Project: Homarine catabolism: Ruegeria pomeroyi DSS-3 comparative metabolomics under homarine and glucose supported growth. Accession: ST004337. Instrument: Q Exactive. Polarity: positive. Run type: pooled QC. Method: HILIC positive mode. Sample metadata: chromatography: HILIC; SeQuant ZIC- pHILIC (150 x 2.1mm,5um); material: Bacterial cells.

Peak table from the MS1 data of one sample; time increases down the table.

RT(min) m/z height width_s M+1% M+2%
1.26 819.427 3.0e4 3 - -
1.27 536.164 5.6e4 9 - -
1.27 630.440 4.2e4 5 - -
1.27 536.231 3.9e4 4 - -
1.27 427.309 6.8e4 13 - -
1.27 624.359 5.0e4 3 - -
1.28 418.231 1.3e5 7 - -
1.28 462.323 6.6e4 10 - -
1.28 315.204 4.1e4 3 - -
1.28 574.413 3.9e4 2 - -
1.28 483.336 3.8e4 2 - -
1.28 455.340 1.2e5 13 - -
1.28 468.316 9.5e4 9 - -
1.28 514.358 9.0e4 14 - -
1.28 585.294 7.6e4 8 - -
1.28 481.247 7.2e4 9 - -
1.28 502.384 7.0e4 15 - -
1.28 176.139 5.7e4 13 - -
1.28 432.312 5.3e4 12 - -
1.28 425.294 4.8e4 16 - -
1.28 190.050 3.8e4 3 - -
1.28 343.295 3.6e4 15 - -
1.28 66.034 2.9e4 7 - -
1.28 244.263 2.6e4 2 - -
1.29 538.286 1.4e5 12 38 -
1.29 448.307 9.2e4 15 - -
1.29 564.791 7.9e4 5 - -
1.29 571.832 7.8e4 5 - -
1.29 471.335 5.8e4 6 - -
1.29 432.274 5.2e4 11 - -
1.29 253.164 4.6e4 7 - -
1.29 433.241 4.5e4 2 - -
1.29 424.305 4.4e4 16 - -
1.29 315.300 2.5e4 2 - -
1.29 572.400 5.9e4 8 - -
1.29 570.382 3.7e4 4 - -
1.29 482.369 3.6e4 3 - -
1.30 574.253 1.0e5 9 - -
1.30 152.047 4.4e4 5 - -
1.30 227.032 3.9e4 2 - -
1.30 252.667 3.2e4 2 - -
1.30 474.269 2.5e4 2 - -
1.30 98.985 2.2e4 1 - -
1.30 278.185 8.8e4 3 - -
1.30 506.349 7.5e4 10 - -
1.30 526.275 7.3e4 10 - -
1.30 588.314 5.8e4 14 - -
1.30 504.334 4.9e4 11 - -
1.30 410.252 4.2e4 7 - -
1.30 555.312 4.1e4 4 - -
1.30 265.196 3.9e4 3 - -
1.30 369.267 3.6e4 2 - -
1.30 115.095 3.5e4 3 - -
1.30 198.128 3.1e4 9 - -
1.30 482.332 1.1e5 10 - -
1.30 600.321 6.4e4 11 - -
1.30 195.122 4.1e4 2 - -
1.30 416.242 3.7e4 3 - -
1.30 156.102 2.8e4 1 - -
1.30 93.045 2.3e4 3 - -
1.31 252.166 9.2e4 10 - -
1.31 424.326 8.3e4 14 - -
1.31 398.300 5.7e4 3 - -
1.31 347.169 3.8e4 4 - -
1.31 415.211 7.1e4 12 - -
1.31 179.162 3.6e4 3 - -
1.31 327.159 3.2e4 2 - -
1.31 513.382 3.2e4 3 - -
1.32 485.354 6.1e4 10 - -
1.32 410.274 1.2e5 16 - -
1.32 444.222 9.0e4 8 - -
1.32 614.300 6.8e4 15 - -
1.32 460.253 5.4e4 13 - -
1.32 492.242 4.5e4 6 - -
1.32 66.034 2.9e4 3 - -
1.32 343.154 2.7e4 2 - -
1.33 404.281 6.9e4 14 - -
1.33 402.265 6.9e4 9 - -
1.33 230.248 6.2e4 20 - -
1.33 569.009 5.9e4 4 - -
1.33 668.348 5.5e4 12 - -
1.33 212.143 5.3e4 25 - -
1.33 560.426 4.8e4 11 - -
1.33 374.233 4.4e4 1 - -
1.33 358.237 4.3e4 10 - -
1.33 322.237 4.3e4 1 - -
1.33 422.275 3.9e4 6 - -
1.33 298.201 3.8e4 2 - -
1.33 540.302 1.3e5 14 - -
1.33 446.292 9.2e4 11 - -
1.33 505.238 6.3e4 3 - -
1.33 413.293 5.8e4 8 - -
1.33 130.086 4.2e4 2 - -
1.33 95.086 3.3e4 3 - -
1.33 107.967 2.9e4 2 - -
1.33 123.799 2.8e4 4 - -
1.33 473.264 7.5e4 12 - -
1.33 454.254 6.3e4 10 - -
1.33 106.053 5.3e4 28 - -
1.33 439.308 5.1e4 8 - -
1.33 208.169 3.6e4 4 - -
1.34 432.237 1.3e5 12 30 -
1.34 542.280 6.8e4 11 - -
1.34 226.159 4.4e4 25 - -
1.34 418.260 3.9e4 4 - -
1.34 421.226 5.2e4 10 - -
1.34 470.223 5.0e4 12 - -
1.34 107.086 3.8e4 2 - -
1.34 395.200 3.0e4 3 - -
1.35 587.309 1.2e5 14 - -
1.35 318.206 5.1e4 20 - -
1.35 415.120 4.9e4 6 - -
1.35 352.246 4.4e4 11 - -
1.35 290.268 4.1e4 11 - -
1.35 380.242 4.1e4 7 - -
1.35 354.227 3.8e4 9 - -
1.35 148.112 3.7e4 4 - -
1.35 471.262 3.5e4 1 - -
1.35 454.301 8.6e4 12 - -
1.35 425.310 7.9e4 17 - -
1.35 458.253 7.3e4 10 - -
1.35 486.364 5.6e4 11 - -
1.35 630.296 5.1e4 18 - -
1.35 539.289 3.9e4 1 - -
1.35 198.128 3.3e4 3 - -
1.35 470.294 3.1e4 4 - -
1.35 388.250 8.0e4 17 - -
1.35 64.016 7.2e4 11 - -
1.35 375.165 5.3e4 17 - -
1.35 404.206 4.9e4 15 - -
1.35 374.271 4.5e4 9 - -
1.35 316.227 4.1e4 3 - -
1.35 324.216 4.0e4 5 - -
1.35 156.102 3.1e4 2 - -
1.35 318.217 2.4e4 2 - -
1.36 346.238 5.6e4 16 - -
1.36 331.190 6.6e4 11 - -
1.36 98.985 3.4e4 2 - -
1.36 342.227 2.8e4 1 - -
1.37 95.024 1.3e5 81 - -
1.37 602.300 5.6e4 10 - -
1.37 227.200 4.0e4 8 - -
1.37 112.051 3.2e4 2 - -
1.37 124.087 3.0e4 7 - -
1.37 88.051 2.5e4 2 - -
1.37 360.253 5.2e4 15 - -
1.37 366.227 5.1e4 20 - -
1.37 169.086 4.8e4 7 - -
1.37 347.169 4.6e4 7 - -
1.37 366.262 3.7e4 3 - -
1.37 195.122 3.4e4 2 - -
1.38 456.317 1.0e5 16 - -
1.38 179.162 4.3e4 5 - -
1.38 152.047 3.8e4 3 - -
1.38 350.268 3.6e4 3 - -
1.38 67.042 3.1e4 4 - -
1.38 246.198 5.2e4 11 - -
1.38 273.185 5.2e4 12 - -
1.38 376.247 5.0e4 15 - -
1.38 448.271 4.0e4 7 - -
1.38 438.197 3.8e4 5 - -
1.38 394.257 3.6e4 8 - -
1.38 137.107 2.7e4 3 - -
1.39 382.222 3.3e4 3 - -
1.39 348.253 2.4e4 3 - -
1.39 381.267 6.2e4 12 - -
1.39 536.268 5.1e4 2 - -
1.39 367.255 4.4e4 3 - -
1.39 412.254 4.2e4 10 - -
1.39 312.217 4.1e4 2 - -
1.39 373.238 4.0e4 3 - -
1.39 351.237 3.8e4 6 - -
1.39 564.792 3.8e4 1 - -
1.39 462.323 3.7e4 2 - -
1.39 542.317 3.4e4 9 - -
1.39 420.237 3.3e4 10 - -
1.39 267.195 3.3e4 5 - -
1.39 340.222 2.9e4 2 - -
1.40 426.197 1.2e5 8 - -
1.40 410.228 1.1e5 13 - -
1.40 330.206 7.7e4 9 - -
1.40 350.232 6.5e4 14 - -
1.40 367.252 5.8e4 12 - -
1.40 329.174 4.7e4 10 - -
1.40 571.832 4.0e4 1 - -
1.40 111.092 4.0e4 7 - -
1.40 394.220 4.0e4 12 - -
1.40 380.228 3.9e4 6 - -
1.40 436.269 3.4e4 2 - -
1.40 221.153 3.3e4 4 - -
1.40 290.269 3.2e4 6 - -
1.40 628.280 1.0e5 10 - -
1.40 397.146 8.1e4 12 - -
1.40 379.171 6.9e4 5 - -
1.40 390.265 6.2e4 15 - -
1.40 500.344 5.2e4 9 - -
1.40 303.159 4.6e4 11 - -
1.40 318.191 4.6e4 6 - -
1.40 360.217 4.5e4 11 - -
1.40 139.123 4.4e4 8 - -
1.40 251.185 4.1e4 5 - -
1.40 658.289 3.9e4 3 - -
1.40 378.263 3.7e4 6 - -
1.40 418.260 3.5e4 3 - -
1.40 380.205 3.3e4 4 - -
1.40 133.063 3.0e4 4 - -
1.40 250.987 2.9e4 3 - -
1.40 457.319 2.7e4 2 - -
1.40 366.201 8.7e4 11 - -
1.40 60.058 6.8e4 32 - -
1.40 271.169 6.6e4 16 - -
1.40 472.348 5.8e4 9 - -
1.40 428.322 5.7e4 16 - -
1.40 368.242 4.3e4 12 - -
1.40 438.223 3.7e4 2 - -
1.40 517.292 3.5e4 4 - -
1.40 192.175 2.8e4 2 - -
1.40 350.206 2.7e4 2 - -
1.41 600.284 5.4e4 11 - -
1.41 322.237 4.7e4 16 - -
1.41 502.358 4.5e4 3 - -
1.41 123.080 4.5e4 1 - -
1.41 422.254 3.1e4 4 - -
1.41 293.210 2.7e4 1 - -
1.41 448.217 2.5e4 2 - -
1.41 352.211 7.3e4 13 - -
1.41 434.220 7.2e4 14 - -
1.41 516.373 6.7e4 15 - -
1.41 277.179 4.5e4 7 - -
1.41 279.195 4.0e4 8 - -
1.41 198.128 3.4e4 2 - -
1.41 199.169 3.3e4 3 - -
1.41 123.843 3.0e4 2 - -
1.42 303.195 8.9e4 15 - -
1.42 292.190 4.7e4 15 - -
1.42 404.244 3.9e4 7 - -
1.42 439.308 3.6e4 3 - -
1.42 82.053 5.4e4 8 - -
1.42 374.232 4.5e4 13 - -
1.42 346.221 4.2e4 3 - -
1.42 93.022 4.1e4 16 - -
1.42 304.190 3.0e4 2 - -
1.42 305.211 6.7e4 18 - -
1.42 315.159 5.7e4 7 - -
1.42 255.159 5.6e4 6 - -
1.42 291.195 5.0e4 17 - -
1.42 504.335 3.8e4 4 - -
1.42 316.190 3.8e4 2 - -
1.42 359.233 3.6e4 5 - -
1.42 112.051 3.2e4 2 - -
1.42 149.117 3.0e4 1 - -
1.42 98.072 2.5e4 5 - -
1.43 410.202 1.2e5 12 - -
1.43 301.180 8.8e4 15 - -
1.43 396.259 7.9e4 15 - -
1.43 336.216 7.8e4 15 - -
1.43 289.176 6.8e4 7 - -
1.43 442.300 5.0e4 1 - -
1.43 257.153 4.8e4 15 - -
1.43 98.985 4.4e4 2 - -
1.43 340.211 4.4e4 8 - -
1.43 228.069 4.3e4 6 - -
1.43 485.355 3.6e4 3 - -
1.43 253.180 3.3e4 9 - -
1.43 132.102 2.9e4 2 - -
1.43 347.242 2.8e4 2 - -
1.43 532.260 9.7e4 7 - -
1.43 269.211 4.4e4 8 - -
1.43 283.169 4.3e4 10 - -
1.43 300.700 3.6e4 3 - -
1.43 150.027 2.6e4 3 - -
1.43 354.284 2.3e4 3 - -
1.44 380.191 9.8e4 22 - -
1.44 339.148 9.5e4 5 - -
1.44 346.201 8.0e4 12 - -
1.44 322.201 5.6e4 17 - -
1.44 327.159 4.2e4 7 - -
1.44 326.232 3.5e4 8 - -
1.44 265.104 3.2e4 2 - -
1.44 366.284 1.0e5 19 - -
1.44 458.332 8.0e4 14 - -
1.44 368.300 5.8e4 3 - -
1.44 333.205 5.2e4 9 - -
1.44 531.284 4.4e4 18 - -
1.44 398.300 4.1e4 6 - -
1.44 518.353 3.5e4 12 - -
1.44 332.221 6.4e4 20 - -
1.44 308.134 5.9e4 12 - -
1.44 237.185 5.2e4 16 - -
1.44 299.164 5.0e4 21 - -
1.44 406.207 4.7e4 16 - -
1.44 471.262 4.6e4 6 - -
1.44 301.143 3.9e4 3 - -
1.44 399.277 3.8e4 7 - -
1.44 555.312 3.7e4 4 - -
1.44 107.086 3.7e4 2 - -
1.44 192.175 3.2e4 5 - -
1.44 492.243 3.0e4 2 - -
1.44 433.241 3.0e4 3 - -
1.45 308.206 1.4e5 14 - -
1.45 277.199 9.7e4 101 - -
1.45 512.270 9.6e4 6 - -
1.45 275.164 7.8e4 1 - -
1.45 315.195 7.0e4 12 - -
1.45 287.200 6.7e4 22 - -
1.45 340.259 6.5e4 17 - -
1.45 300.217 6.2e4 8 - -
1.45 386.301 5.9e4 12 - -
1.45 287.164 5.9e4 19 - -
1.45 105.045 5.8e4 6 - -
1.45 378.227 5.3e4 6 - -
1.45 272.185 5.0e4 12 - -
1.45 298.201 4.6e4 19 - -
1.45 286.237 3.9e4 10 - -
1.45 422.239 3.7e4 3 - -
1.45 318.191 3.6e4 10 - -
1.45 496.293 3.3e4 2 - -
1.45 451.235 3.1e4 2 - -
1.45 297.148 2.9e4 3 - -
1.45 247.165 2.8e4 2 - -
1.45 279.159 4.6e4 32 - -
1.45 123.117 4.1e4 3 - -
1.45 272.221 3.7e4 3 - -
1.45 294.227 3.2e4 2 - -
1.45 382.220 3.2e4 3 - -
1.46 350.196 5.4e4 21 - -
1.46 424.217 4.4e4 12 - -
1.46 275.200 3.8e4 8 - -
1.46 288.289 3.6e4 10 - -
1.46 382.207 1.0e5 12 - -
1.46 318.217 5.2e4 10 - -
1.46 307.154 4.8e4 11 - -
1.46 472.312 4.7e4 13 - -
1.46 334.236 4.5e4 11 - -
1.46 305.174 4.4e4 13 - -
1.46 421.225 4.3e4 2 - -
1.46 323.225 4.2e4 9 - -
1.46 530.354 3.6e4 5 - -
1.46 250.987 2.7e4 2 - -
1.46 263.164 2.5e4 2 - -
1.46 304.147 9.1e4 15 - -
1.46 378.212 5.5e4 14 - -
1.46 319.190 5.3e4 21 - -
1.46 588.312 3.7e4 2 - -
1.46 69.045 3.6e4 5 - -
1.46 148.112 3.3e4 3 - -
1.46 380.205 2.9e4 2 - -
1.47 360.238 5.2e4 14 - -
1.47 277.179 4.3e4 13 - -
1.47 307.174 4.0e4 7 - -
1.47 73.040 3.6e4 3 - -
1.47 286.201 3.2e4 3 - -
1.47 265.179 2.7e4 2 - -
1.47 376.232 4.7e4 12 - -
1.47 362.232 4.1e4 16 - -
1.47 255.195 3.8e4 10 - -
1.47 368.227 3.2e4 4 - -
1.47 112.051 2.9e4 2 - -
1.48 150.027 3.9e4 6 - -
1.48 328.248 2.7e4 2 - -
1.48 336.201 9.7e4 12 - -
1.48 275.127 6.1e4 18 - -
1.48 317.174 4.7e4 21 - -
1.48 486.363 4.1e4 4 - -
1.48 395.199 3.3e4 2 - -
1.48 185.153 3.3e4 2 - -
1.48 105.070 2.8e4 1 - -
1.49 285.148 5.9e4 16 - -
1.49 274.274 3.2e4 3 - -
1.49 263.127 2.7e4 2 - -
1.49 161.096 4.9e4 9 - -
1.49 414.305 4.6e4 17 - -
1.49 223.169 4.4e4 19 - -
1.49 98.985 4.3e4 4 - -
1.49 195.123 3.8e4 6 - -
1.49 496.347 3.1e4 5 - -
1.49 233.154 3.0e4 3 - -
1.49 296.186 2.8e4 2 - -
1.49 352.196 1.3e5 18 - -
1.49 307.211 1.1e5 12 - -
1.49 91.030 8.7e4 245 - -
1.49 334.201 5.9e4 10 - -
1.49 294.206 5.6e4 20 - -
1.49 369.267 4.8e4 16 - -
1.49 428.285 4.8e4 17 - -
1.49 486.328 4.0e4 11 - -
1.49 536.164 4.0e4 10 - -
1.49 330.191 3.2e4 4 - -
1.49 382.221 3.0e4 5 - -
1.49 267.195 2.8e4 3 - -
1.50 285.184 7.2e4 17 - -
1.50 367.252 4.1e4 2 - -
1.50 313.179 4.0e4 11 - -
1.50 249.148 3.5e4 6 - -
1.50 326.206 3.3e4 3 - -
1.50 362.181 3.2e4 9 - -
1.50 156.102 3.0e4 2 - -
1.50 243.138 2.6e4 2 - -
1.50 284.186 4.5e4 14 - -
1.50 347.169 3.5e4 7 - -
